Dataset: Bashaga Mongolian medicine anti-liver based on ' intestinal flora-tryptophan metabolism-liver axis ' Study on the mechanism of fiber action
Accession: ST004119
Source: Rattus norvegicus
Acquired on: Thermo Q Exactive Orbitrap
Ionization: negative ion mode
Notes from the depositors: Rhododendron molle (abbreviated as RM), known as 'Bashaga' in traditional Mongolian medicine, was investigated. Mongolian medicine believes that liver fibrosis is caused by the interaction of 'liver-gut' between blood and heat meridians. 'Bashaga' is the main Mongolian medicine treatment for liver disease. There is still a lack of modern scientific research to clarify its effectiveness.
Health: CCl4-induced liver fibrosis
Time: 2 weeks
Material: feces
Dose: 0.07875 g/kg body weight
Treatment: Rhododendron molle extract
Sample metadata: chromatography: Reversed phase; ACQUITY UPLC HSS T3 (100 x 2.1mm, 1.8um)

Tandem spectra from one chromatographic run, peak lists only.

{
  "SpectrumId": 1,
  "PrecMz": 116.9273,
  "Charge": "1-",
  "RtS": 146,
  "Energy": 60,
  "mz": [99.9244, 100.9245, 116.9272],
  "intensity": [100, 10, 16]
}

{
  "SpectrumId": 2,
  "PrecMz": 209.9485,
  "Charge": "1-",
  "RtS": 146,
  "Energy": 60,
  "mz": [51.3149, 57.4101, 61.9869, 70.0796, 70.0840, 73.6848, 86.4099, 114.3619],
  "intensity": [5, 6, 100, 5, 5, 5, 6, 5]
}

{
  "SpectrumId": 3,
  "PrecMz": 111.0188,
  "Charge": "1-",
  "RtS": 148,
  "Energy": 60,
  "mz": [51.3491, 53.4139, 54.5778, 68.8622, 69.5645, 91.1072, 91.4122, 111.0188],
  "intensity": [38, 39, 37, 38, 46, 47, 43, 100]
}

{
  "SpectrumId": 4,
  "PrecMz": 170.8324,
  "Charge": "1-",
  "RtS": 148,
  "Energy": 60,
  "mz": [61.9868, 89.9593, 99.9243, 124.8899],
  "intensity": [100, 7, 13, 47]
}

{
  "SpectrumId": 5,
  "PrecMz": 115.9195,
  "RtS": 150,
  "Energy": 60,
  "mz": [99.9245],
  "intensity": [100]
}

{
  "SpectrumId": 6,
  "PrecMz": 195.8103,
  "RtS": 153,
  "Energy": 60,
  "mz": [61.9869, 103.9188],
  "intensity": [24, 100]
}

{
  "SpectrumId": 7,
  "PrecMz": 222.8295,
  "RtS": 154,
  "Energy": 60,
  "mz": [52.0375, 61.9869, 85.9291, 102.9313, 103.9183, 140.0041, 189.8258, 203.0119],
  "intensity": [6, 100, 7, 23, 9, 6, 6, 7]
}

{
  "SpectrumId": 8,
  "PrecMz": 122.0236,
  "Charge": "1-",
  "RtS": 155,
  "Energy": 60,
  "mz": [66.1809, 74.1799, 75.8655, 92.3404],
  "intensity": [80, 100, 92, 94]
}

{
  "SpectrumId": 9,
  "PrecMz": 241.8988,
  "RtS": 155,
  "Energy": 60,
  "mz": [61.9869, 103.9188],
  "intensity": [20, 100]
}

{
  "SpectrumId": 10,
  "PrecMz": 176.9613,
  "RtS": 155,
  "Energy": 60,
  "mz": [58.9704, 61.9868, 88.9810, 94.9917, 100.9870, 132.9713, 141.0963],
  "intensity": [7, 8, 9, 100, 6, 8, 6]
}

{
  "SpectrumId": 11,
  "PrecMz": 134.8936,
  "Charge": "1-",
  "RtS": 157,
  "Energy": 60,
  "mz": [53.9227, 74.0773, 99.9244, 124.0185],
  "intensity": [68, 85, 89, 100]
}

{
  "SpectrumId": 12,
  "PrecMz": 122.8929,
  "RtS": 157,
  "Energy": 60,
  "mz": [67.5571, 87.9239, 90.7748, 93.4441, 117.1937],
  "intensity": [53, 100, 57, 60, 59]
}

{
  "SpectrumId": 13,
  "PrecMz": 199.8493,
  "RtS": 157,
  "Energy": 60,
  "mz": [54.4320, 55.3754, 61.8959, 61.9869, 63.9063, 88.3154, 92.3443, 133.3024, 153.2634],
  "intensity": [5, 4, 5, 100, 4, 5, 11, 6, 5]
}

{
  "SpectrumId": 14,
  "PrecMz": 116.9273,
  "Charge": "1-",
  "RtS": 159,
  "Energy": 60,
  "mz": [99.9244, 100.9245, 116.9272],
  "intensity": [100, 9, 17]
}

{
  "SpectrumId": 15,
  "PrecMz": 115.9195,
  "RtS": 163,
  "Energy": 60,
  "mz": [99.9244],
  "intensity": [100]
}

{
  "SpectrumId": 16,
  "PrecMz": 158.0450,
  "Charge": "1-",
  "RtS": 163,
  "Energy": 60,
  "mz": [82.0283, 96.0440, 102.9873, 128.0343, 155.1941],
  "intensity": [86, 100, 6, 11, 5]
}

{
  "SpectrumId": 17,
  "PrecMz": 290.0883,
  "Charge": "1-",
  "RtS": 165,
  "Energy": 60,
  "mz": [62.9818, 79.9559, 80.9638, 128.0338, 176.0121, 248.8921, 256.7278],
  "intensity": [8, 49, 100, 20, 8, 9, 11]
}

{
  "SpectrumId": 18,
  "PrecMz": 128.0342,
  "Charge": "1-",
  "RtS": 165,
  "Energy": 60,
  "mz": [57.8989, 107.7917],
  "intensity": [88, 100]
}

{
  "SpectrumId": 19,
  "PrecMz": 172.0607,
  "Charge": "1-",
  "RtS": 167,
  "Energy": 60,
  "mz": [57.0329, 57.8350, 63.1912, 65.3205, 79.5582, 84.0440, 92.3408, 99.9244],
  "intensity": [15, 8, 9, 8, 10, 61, 13, 100]
}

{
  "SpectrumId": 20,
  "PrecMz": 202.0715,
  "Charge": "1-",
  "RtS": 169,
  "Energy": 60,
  "mz": [55.0175, 58.0284, 61.9869, 79.9556, 175.8047],
  "intensity": [23, 100, 12, 20, 10]
}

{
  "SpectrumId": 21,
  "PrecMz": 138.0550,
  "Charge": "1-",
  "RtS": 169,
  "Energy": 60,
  "mz": [51.9230, 92.3423, 108.0440],
  "intensity": [21, 42, 100]
}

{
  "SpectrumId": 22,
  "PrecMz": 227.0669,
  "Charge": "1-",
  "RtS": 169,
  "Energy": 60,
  "mz": [63.9735, 66.0334, 79.9555, 93.1131, 94.0281, 96.9586, 100.9054],
  "intensity": [18, 100, 27, 19, 21, 24, 17]
}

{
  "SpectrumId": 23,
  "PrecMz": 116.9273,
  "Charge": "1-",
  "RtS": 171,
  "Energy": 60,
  "mz": [99.9243, 100.9244, 116.9272],
  "intensity": [100, 11, 15]
}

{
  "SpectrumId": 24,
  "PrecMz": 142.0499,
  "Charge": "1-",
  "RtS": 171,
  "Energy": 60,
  "mz": [57.7176, 58.0284, 75.6494, 83.4569, 92.3399],
  "intensity": [29, 48, 33, 34, 100]
}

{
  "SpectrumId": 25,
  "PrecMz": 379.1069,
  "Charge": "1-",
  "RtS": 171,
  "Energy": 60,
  "mz": [61.9744, 61.9869, 76.9689, 79.9559, 80.9638],
  "intensity": [5, 12, 14, 100, 9]
}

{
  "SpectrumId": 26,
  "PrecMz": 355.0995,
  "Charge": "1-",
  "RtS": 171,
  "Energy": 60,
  "mz": [61.9868, 79.9559, 80.9636, 103.1225, 222.0534],
  "intensity": [100, 37, 29, 21, 23]
}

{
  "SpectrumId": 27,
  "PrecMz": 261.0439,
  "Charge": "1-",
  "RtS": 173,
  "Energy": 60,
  "mz": [79.9559, 80.9637, 99.9245, 104.9254, 200.0828],
  "intensity": [100, 40, 20, 4, 4]
}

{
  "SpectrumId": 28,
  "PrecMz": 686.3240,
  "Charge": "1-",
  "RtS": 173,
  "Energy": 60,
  "mz": [52.9292, 260.7875, 317.2232, 321.0206, 405.2311],
  "intensity": [75, 75, 78, 100, 87]
}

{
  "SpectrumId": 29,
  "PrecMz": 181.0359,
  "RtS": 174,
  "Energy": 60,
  "mz": [61.9869, 69.0081, 87.9239, 92.0491, 104.9268, 108.0441, 120.0442, 122.0238, 138.0548],
  "intensity": [8, 5, 4, 12, 5, 100, 12, 5, 15]
}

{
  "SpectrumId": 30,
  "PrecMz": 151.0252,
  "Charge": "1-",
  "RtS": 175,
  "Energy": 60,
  "mz": [65.9970, 103.0763, 108.0190, 151.0246],
  "intensity": [11, 6, 100, 10]
}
